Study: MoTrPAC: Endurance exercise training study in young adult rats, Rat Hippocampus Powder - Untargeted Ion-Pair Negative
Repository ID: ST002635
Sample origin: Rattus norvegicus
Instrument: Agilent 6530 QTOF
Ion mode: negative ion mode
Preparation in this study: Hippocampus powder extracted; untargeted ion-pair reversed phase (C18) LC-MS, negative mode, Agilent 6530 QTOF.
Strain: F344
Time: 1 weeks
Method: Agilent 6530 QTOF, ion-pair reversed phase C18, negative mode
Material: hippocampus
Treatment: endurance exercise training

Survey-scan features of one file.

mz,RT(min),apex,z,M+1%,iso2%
884.390,15.59,1.6e3,-,-,-
1141.125,15.59,1.4e3,-,-,-
726.390,15.59,1.3e3,-,-,-
1056.148,15.59,1.3e3,-,-,-
886.195,15.59,1.2e3,-,-,-
971.171,15.59,1.1e3,-,-,-
869.562,15.59,9.1e2,-,-,-
511.305,15.61,2.2e3,-,-,-
390.269,15.61,2.1e3,-,-,-
520.311,15.61,1.2e3,-,-,-
410.161,15.61,1.0e3,-,-,-
1049.843,15.61,9.4e2,1,91,-
788.521,15.62,2.7e3,-,-,-
541.327,15.62,1.7e3,-,-,-
609.348,15.62,1.1e3,-,-,-
930.505,15.62,1.0e3,-,-,-
906.513,15.62,9.3e2,-,-,-
601.417,15.64,2.3e3,1,28,-
629.283,15.64,1.5e3,-,-,-
1032.567,15.64,1.5e3,-,-,-
873.502,15.64,1.2e3,1,81,-
912.484,15.64,9.7e2,-,-,-
605.456,15.66,3.7e3,1,51,-
361.236,15.66,3.5e3,-,-,-
1142.120,15.66,3.4e3,1,33,-
626.311,15.66,2.1e3,-,-,-
947.580,15.66,1.4e3,-,-,-
446.212,15.66,1.4e3,-,-,-
443.240,15.66,1.1e3,-,-,-
402.298,15.66,1.1e3,-,-,-
660.349,15.66,9.5e2,-,-,-
595.320,15.66,9.2e2,-,-,-
571.338,15.67,2.7e3,-,-,-
364.211,15.67,2.7e3,-,-,-
568.357,15.67,1.7e3,-,-,-
925.602,15.67,1.3e3,-,-,-
569.361,15.67,1.2e3,-,-,-
494.329,15.67,1.2e3,-,-,-
911.248,15.67,1.0e3,-,-,-
884.495,15.67,9.7e2,-,-,-
564.365,15.69,1.4e3,-,-,-
842.483,15.69,1.2e3,-,-,-
719.315,15.69,1.1e3,-,-,-
947.524,15.69,1.1e3,-,-,-
902.531,15.69,9.6e2,-,-,-
739.417,15.69,9.1e2,1,72,-
567.342,15.71,2.1e3,-,-,-
923.525,15.71,1.7e3,-,-,-
939.523,15.71,1.2e3,1,65,-
937.538,15.71,9.6e2,-,-,-
390.307,15.71,9.3e2,-,-,-
634.337,15.72,3.3e3,1,38,-
481.123,15.72,1.2e3,-,-,-
650.264,15.74,1.1e3,-,-,-
914.502,15.74,9.5e2,-,-,-
480.309,15.76,3.6e3,-,-,-
840.284,15.77,2.7e3,1,35,-
805.439,15.77,2.5e3,1,60,41
952.402,15.77,2.2e3,1,62,-
339.200,15.77,1.7e3,-,-,-
540.366,15.77,1.5e3,-,-,-
912.492,15.77,1.2e3,-,-,-
543.342,15.79,2.4e3,-,-,-
352.247,15.79,1.0e3,-,-,-
920.548,15.79,9.8e2,-,-,-
464.312,15.81,2.1e3,-,-,-
1095.216,15.81,1.4e3,-,-,-
771.444,15.81,1.1e3,-,-,-
729.592,15.81,9.4e2,-,-,-
544.286,15.82,1.8e3,-,-,-
908.531,15.82,1.6e3,1,46,-
465.318,15.82,1.4e3,-,-,-
965.533,15.82,1.1e3,-,-,-
772.446,15.82,1.1e3,-,-,-
926.265,15.82,9.5e2,-,-,-
566.101,15.82,9.1e2,-,-,-
744.410,15.82,9.0e2,-,-,-
596.357,15.84,2.0e3,-,-,-
898.509,15.84,1.5e3,-,-,-
748.438,15.84,9.6e2,-,-,-
1032.368,15.86,2.2e3,1,50,-
329.248,15.86,2.0e3,-,-,-
905.513,15.86,1.4e3,-,-,-
929.509,15.86,1.1e3,-,-,-
525.294,15.86,1.0e3,-,-,-
681.334,15.86,1.0e3,-,-,-
569.356,15.87,2.8e3,-,-,-
610.372,15.87,2.3e3,-,-,-
701.399,15.87,2.2e3,1,46,-
877.502,15.87,1.6e3,1,78,-
949.541,15.87,1.3e3,-,-,-
889.521,15.87,1.0e3,1,72,-
715.416,15.89,3.8e3,1,45,-
896.494,15.89,1.5e3,-,-,-
800.393,15.89,1.5e3,-,-,-
698.422,15.89,1.4e3,-,-,-
992.509,15.89,1.1e3,1,75,-
471.263,15.89,1.0e3,-,-,-
666.397,15.89,1.0e3,-,-,-
869.563,15.89,1.0e3,-,-,-
1168.698,15.89,9.9e2,-,-,-
997.739,15.89,9.9e2,-,-,-
680.412,15.89,9.3e2,-,-,-
305.249,15.91,2.1e3,-,-,-
695.352,15.91,1.0e3,-,-,-
736.057,15.91,9.9e2,-,-,-
712.438,15.92,1.9e3,1,37,-
546.318,15.92,1.1e3,-,-,-
597.358,15.92,1.0e3,-,-,-
786.376,15.92,9.4e2,-,-,-
1075.151,15.94,4.2e3,-,-,-
990.175,15.94,3.7e3,1,34,-
552.352,15.94,2.7e3,1,26,-
574.332,15.94,1.3e3,-,-,-
899.512,15.94,1.2e3,1,58,-
868.561,15.94,1.1e3,-,-,-
829.262,15.94,9.8e2,-,-,-
929.519,15.94,9.1e2,-,-,-
562.313,15.96,3.7e3,1,32,-
1160.130,15.96,2.9e3,1,26,-
562.355,15.96,2.6e3,1,40,-
415.307,15.96,1.8e3,-,-,-
283.264,15.96,1.6e3,-,-,-
644.318,15.96,1.4e3,-,-,-
949.530,15.96,1.3e3,-,-,-
390.309,15.96,1.1e3,-,-,-
732.621,15.96,1.1e3,1,44,-
499.364,15.96,9.1e2,-,-,-
647.289,15.97,1.4e3,-,-,-
543.306,15.97,1.3e3,-,-,-
834.333,15.97,1.1e3,-,-,-
568.354,15.97,1.1e3,-,-,-
568.313,15.97,1.0e3,-,-,-
1003.673,15.99,3.1e3,1,46,-
1173.628,15.99,1.5e3,-,-,-
746.385,15.99,1.4e3,-,-,-
1051.515,15.99,1.2e3,1,63,-
558.321,15.99,1.2e3,-,-,-
834.528,15.99,1.1e3,-,-,-
749.358,16.01,2.0e3,-,-,-
297.153,16.01,1.8e3,-,-,-
1088.648,16.01,1.8e3,1,54,-
789.442,16.01,1.1e3,-,-,-
437.263,16.01,1.1e3,-,-,-
1193.693,16.02,4.0e3,1,51,-
508.339,16.02,1.9e3,-,-,-
1105.741,16.02,1.1e3,-,-,-
561.359,16.02,9.6e2,-,-,-
882.511,16.02,9.4e2,-,-,-
1033.986,16.02,9.4e2,-,-,-
425.187,16.04,3.2e3,-,-,-
752.333,16.04,2.6e3,1,33,-
863.573,16.04,2.4e3,1,46,-
589.197,16.04,1.5e3,-,-,-
506.330,16.04,1.3e3,-,-,-
837.310,16.04,1.3e3,1,61,-
589.390,16.04,1.2e3,-,-,-
437.144,16.04,1.1e3,-,-,-
868.495,16.04,9.9e2,-,-,-
615.458,16.05,4.2e3,1,40,-
504.218,16.05,3.3e3,1,22,-
860.599,16.05,2.8e3,1,43,-
618.433,16.05,2.5e3,1,56,-
501.242,16.05,2.3e3,-,-,-
507.191,16.05,2.0e3,-,-,-
811.676,16.05,1.7e3,-,-,-
506.324,16.05,1.6e3,-,-,-
945.574,16.05,1.3e3,-,-,-
700.434,16.05,1.3e3,-,-,-
586.220,16.05,1.2e3,-,-,-
630.389,16.05,9.4e2,-,-,-
586.530,16.07,1.2e3,-,-,-
568.363,16.07,1.0e3,-,-,-
826.492,16.07,9.4e2,-,-,-
608.393,16.09,2.8e3,1,33,-
580.363,16.09,1.3e3,-,-,-
583.243,16.09,9.4e2,-,-,-
923.864,16.10,1.4e3,1,57,-
866.301,16.10,9.7e2,-,-,-
528.475,16.12,1.2e3,-,-,-
915.526,16.12,9.7e2,-,-,-
888.571,16.12,9.2e2,-,-,-
611.368,16.14,4.1e3,1,47,-
931.527,16.14,1.5e3,1,60,-
641.474,16.14,1.1e3,-,-,-
583.334,16.14,9.5e2,-,-,-
732.454,16.15,1.2e3,1,55,-
537.489,16.17,3.3e3,1,41,-
416.242,16.17,3.1e3,1,24,-
804.614,16.17,3.0e3,-,-,-
669.458,16.17,1.2e3,-,-,-
530.232,16.19,2.7e3,1,33,-
670.463,16.19,2.6e3,1,38,-
283.259,16.19,2.5e3,-,-,-
635.502,16.19,2.3e3,1,50,-
527.258,16.19,1.9e3,1,38,-
611.544,16.19,1.9e3,1,48,-
413.268,16.19,1.6e3,-,-,-
533.207,16.19,1.4e3,-,-,-
536.181,16.19,1.2e3,-,-,-
130.944,16.19,1.0e3,-,-,-
1039.231,16.19,1.0e3,-,-,-
889.570,16.19,9.0e2,-,-,-
451.205,16.20,2.4e3,-,-,-
667.489,16.20,2.1e3,1,58,-
612.236,16.20,1.6e3,-,-,-
949.880,16.20,1.4e3,1,66,-
486.876,16.22,2.4e3,-,-,-
928.545,16.22,1.1e3,-,-,-
1040.035,16.22,1.1e3,-,-,-
761.413,16.24,1.2e3,-,-,-
905.553,16.24,1.1e3,-,-,-
889.517,16.24,9.8e2,-,-,-
997.741,16.24,9.2e2,-,-,-
634.270,16.25,3.7e3,1,28,-
546.317,16.25,1.6e3,1,41,-
852.502,16.25,1.1e3,-,-,-
847.518,16.25,1.1e3,-,-,-
1167.694,16.25,9.3e2,-,-,-
719.246,16.27,3.6e3,1,25,-
889.203,16.27,2.2e3,1,30,-
974.179,16.27,2.0e3,-,-,-
804.225,16.29,2.8e3,1,30,-
1038.018,16.29,2.1e3,-,-,-
1144.135,16.29,1.7e3,-,-,-
494.329,16.29,1.4e3,-,-,-
1059.158,16.30,1.7e3,1,40,-
846.514,16.30,1.0e3,-,-,-
880.512,16.30,9.9e2,-,-,-
923.547,16.32,1.4e3,1,39,-
882.511,16.34,1.2e3,1,65,-
854.516,16.35,1.3e3,-,-,-
934.538,16.35,1.2e3,-,-,-
492.320,16.37,2.0e3,-,-,-
1049.013,16.37,1.3e3,2,121,-
886.563,16.37,1.3e3,-,-,-
444.315,16.39,1.2e3,-,-,-
297.154,16.40,2.0e3,-,-,-
889.522,16.42,2.2e3,1,63,-
443.248,16.42,1.6e3,-,-,-
506.244,16.42,1.5e3,-,-,-
834.494,16.42,1.1e3,-,-,-
963.176,16.42,9.9e2,-,-,-
316.921,16.44,2.2e3,-,-,-
810.492,16.44,1.3e3,-,-,-
467.286,16.44,1.1e3,-,-,-
841.285,16.44,9.1e2,-,-,-
760.591,16.45,9.8e2,-,-,-
822.608,16.47,3.3e3,-,-,-
1124.207,16.47,1.2e3,-,-,-
859.512,16.47,1.1e3,-,-,-
913.519,16.47,1.0e3,-,-,-
878.562,16.47,9.4e2,-,-,-
861.506,16.49,2.6e3,1,61,-
269.249,16.49,1.2e3,-,-,-
1077.143,16.49,1.1e3,-,-,-
112.986,16.49,1.0e3,-,-,-
827.783,16.49,9.2e2,-,-,-
929.113,16.50,1.2e3,-,-,-
1137.005,16.50,1.1e3,1,50,-
1083.024,16.52,3.4e3,2,120,-
401.899,16.52,2.4e3,-,-,-
1157.991,16.52,1.9e3,2,97,-
1094.016,16.52,1.8e3,2,141,-
880.509,16.52,1.6e3,-,-,-
852.530,16.52,1.3e3,-,-,-
884.603,16.54,1.1e3,-,-,-
1104.028,16.54,1.1e3,2,83,-
1115.501,16.55,3.1e3,2,120,-
937.577,16.55,1.3e3,1,55,-
733.611,16.55,1.0e3,-,-,-
464.315,16.57,3.0e3,-,-,-
527.311,16.57,1.3e3,-,-,-
1075.014,16.57,1.1e3,-,-,-
1136.503,16.57,1.1e3,-,-,-
716.459,16.57,1.1e3,-,-,-
685.491,16.57,9.3e2,-,-,-
748.485,16.59,1.2e3,1,65,-
459.328,16.59,1.2e3,-,-,-
651.078,16.59,1.2e3,-,-,-
834.496,16.59,9.9e2,-,-,-
1095.516,16.59,9.1e2,-,-,-
826.490,16.60,1.6e3,-,-,-
850.534,16.62,1.5e3,-,-,-
812.506,16.62,1.1e3,-,-,-
1019.489,16.62,9.6e2,-,-,-
824.469,16.64,1.0e3,-,-,-
572.311,16.65,1.8e3,-,-,-
991.521,16.65,1.4e3,-,-,-
832.534,16.65,1.0e3,1,75,-
820.598,16.67,1.3e3,-,-,-
891.535,16.70,1.8e3,1,75,-
835.514,16.70,1.4e3,-,-,-
908.538,16.70,1.2e3,-,-,-
706.549,16.70,1.0e3,-,-,-
417.322,16.72,2.9e3,-,-,-
992.519,16.72,9.5e2,1,64,-
904.554,16.74,1.3e3,1,59,-
1076.501,16.74,1.1e3,1,100,-
1132.492,16.74,1.1e3,-,-,-
562.928,16.74,9.1e2,-,-,-
907.538,16.75,2.9e3,-,-,-
544.280,16.75,2.8e3,-,-,-
880.521,16.75,1.8e3,-,-,-
762.536,16.75,1.8e3,-,-,-
494.331,16.75,1.4e3,-,-,-
828.504,16.75,1.1e3,-,-,-
762.582,16.77,3.1e3,-,-,-
415.321,16.77,9.5e2,-,-,-
418.326,16.77,9.3e2,-,-,-
590.388,16.77,9.1e2,-,-,-
1048.470,16.79,1.3e3,-,-,-
889.561,16.79,1.1e3,-,-,-
415.326,16.79,9.5e2,-,-,-
879.521,16.80,2.0e3,-,-,-
387.026,16.82,1.1e3,-,-,-
1161.475,16.82,9.1e2,-,-,-
1062.016,16.84,2.1e3,-,-,-
852.506,16.84,1.2e3,-,-,-
545.282,16.84,1.1e3,-,-,-
917.548,16.84,1.1e3,-,-,-
878.658,16.84,9.9e2,-,-,-
763.584,16.84,9.2e2,-,-,-
933.543,16.85,1.7e3,-,-,-
838.554,16.85,1.1e3,-,-,-
915.533,16.85,1.1e3,-,-,-
781.081,16.85,9.9e2,2,65,-
908.546,16.85,9.4e2,-,-,-
1083.526,16.87,2.4e3,-,-,-
923.865,16.87,1.1e3,-,-,-
669.448,16.87,1.1e3,-,-,-
892.546,16.87,9.3e2,-,-,-
934.522,16.89,1.4e3,-,-,-
513.991,16.89,9.5e2,-,-,-
484.278,16.90,1.3e3,-,-,-
766.557,16.92,1.4e3,-,-,-
613.383,16.92,1.2e3,-,-,-
677.999,16.92,9.3e2,-,-,-
820.578,16.94,1.7e3,-,-,-
834.501,16.94,1.2e3,-,-,-
707.552,16.94,1.0e3,-,-,-
636.009,16.94,9.7e2,-,-,-
833.504,16.94,9.5e2,-,-,-
1018.010,16.95,3.4e3,2,97,-
903.467,16.95,1.7e3,2,107,-
901.580,16.95,1.2e3,-,-,-
1131.483,16.95,1.1e3,-,-,-
848.527,16.95,1.1e3,-,-,-
297.152,16.97,1.4e3,-,-,-
931.534,16.97,1.3e3,-,-,-
390.001,16.97,1.2e3,-,-,-
830.519,16.97,1.1e3,-,-,-
1060.500,16.97,1.0e3,2,109,-
935.543,16.97,9.7e2,-,-,-
775.588,16.99,1.5e3,-,-,-
496.307,16.99,1.1e3,-,-,-
982.020,16.99,1.1e3,-,-,-
856.531,16.99,9.8e2,-,-,-
954.575,16.99,9.3e2,-,-,-
965.501,16.99,9.1e2,-,-,-
529.274,17.02,4.1e3,1,25,-
613.560,17.02,3.5e3,1,48,-
895.772,17.02,3.3e3,1,67,-
756.500,17.02,3.2e3,1,42,-
538.197,17.02,2.3e3,-,-,-
753.525,17.02,2.2e3,1,54,-
431.226,17.02,2.1e3,-,-,-
617.226,17.02,1.8e3,-,-,-
1014.813,17.02,1.6e3,-,-,-
873.776,17.02,1.6e3,1,80,-
359.296,17.02,1.4e3,-,-,-
513.229,17.02,1.3e3,-,-,-
838.509,17.02,1.2e3,-,-,-
1042.842,17.02,1.2e3,-,-,-
467.171,17.02,1.2e3,-,-,-
427.275,17.02,1.1e3,-,-,-
977.773,17.02,1.0e3,-,-,-
733.546,17.02,9.9e2,-,-,-
1043.882,17.02,9.5e2,-,-,-
425.276,17.04,3.6e3,-,-,-
535.223,17.04,3.5e3,1,24,-
428.251,17.04,3.3e3,-,-,-
652.504,17.04,2.8e3,1,64,-
614.251,17.04,2.4e3,-,-,-
507.280,17.04,1.8e3,1,50,-
620.201,17.04,1.6e3,-,-,-
611.276,17.04,1.5e3,-,-,-
890.528,17.04,1.3e3,-,-,-
759.473,17.04,1.0e3,-,-,-
857.531,17.04,9.7e2,-,-,-
1029.874,17.05,3.7e3,1,70,44
1011.858,17.05,3.6e3,1,79,48
510.255,17.05,2.5e3,1,46,-
465.176,17.05,2.4e3,-,-,-
942.582,17.05,2.2e3,-,-,-
426.278,17.05,1.9e3,-,-,-
731.533,17.05,1.8e3,1,59,-
737.481,17.05,1.0e3,-,-,-
623.573,17.05,9.9e2,-,-,-
985.831,17.05,9.5e2,1,77,-
